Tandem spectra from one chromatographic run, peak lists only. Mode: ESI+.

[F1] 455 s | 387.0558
M/Z	84.077	84.086	114.060	114.067	175.104	175.120	184.068	191.046	272.172	272.195	307.027	327.987
I	250	500	1000	500	500	750	500	250	750	500	500	250

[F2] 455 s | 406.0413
M/Z	70.063	97.033	98.033	113.037	114.039	114.069	115.069	136.049	178.955	212.042	213.042	216.007	216.024	228.059
I	43	625	1000	64	43	142	107	86	43	43	43	86	64	43

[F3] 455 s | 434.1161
M/Z	112.049	114.073	132.078	136.048	205.075	212.036	212.054	223.070	253.993
I	1000	105	105	105	105	420	315	315	105

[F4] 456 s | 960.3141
M/Z	212.044	366.139	366.163	423.057	423.080	528.161	528.190	528.229	587.203	587.244	749.285	749.312	771.273	960.327
I	92	183	92	92	92	183	367	183	183	92	764	1000	183	275

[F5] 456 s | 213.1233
M/Z	43.030	44.050	45.055	80.976	85.035	87.057	88.060	90.052	91.060	115.073	122.993	123.984	124.984
I	65	1000	863	49	49	82	231	427	585	530	356	840	269

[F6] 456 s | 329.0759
M/Z	70.067	84.055	98.983	98.990	114.055	132.073	134.069	136.076	136.092	151.092	151.106	180.077	197.097	311.145
I	600	200	1000	200	200	400	400	200	600	600	400	200	800	200

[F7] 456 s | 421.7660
M/Z	97.026
I	1000

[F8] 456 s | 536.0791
M/Z	90.053	114.063	132.078	132.088	194.024	194.045	195.012	212.042
I	103	103	51	51	77	51	77	1000

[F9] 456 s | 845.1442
M/Z	132.075	212.044	212.063	277.140	278.146	325.105	423.072	503.036	634.016	634.129	661.207	661.247	701.853	713.937
I	45	224	90	90	45	45	1000	45	45	369	45	45	45	45

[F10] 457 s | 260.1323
M/Z	81.032	84.079	98.987	100.068	127.037
I	500	500	1000	500	500

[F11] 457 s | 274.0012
M/Z	56.045	111.044	114.061	121.020	123.038	167.976	170.007
I	500	500	500	500	500	500	1000

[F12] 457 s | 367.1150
M/Z	83.063	95.061	110.070	114.066	138.056	156.076	168.003	184.069	212.038	212.052	212.061	277.069
I	46	46	993	46	46	1000	218	46	77	77	46	46

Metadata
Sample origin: Homo sapiens
Mass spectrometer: ABI Sciex 6600 TripleTOF
Genotype: circLARP2 knockout
Strain: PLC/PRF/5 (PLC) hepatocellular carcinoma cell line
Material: Cultured cells
Run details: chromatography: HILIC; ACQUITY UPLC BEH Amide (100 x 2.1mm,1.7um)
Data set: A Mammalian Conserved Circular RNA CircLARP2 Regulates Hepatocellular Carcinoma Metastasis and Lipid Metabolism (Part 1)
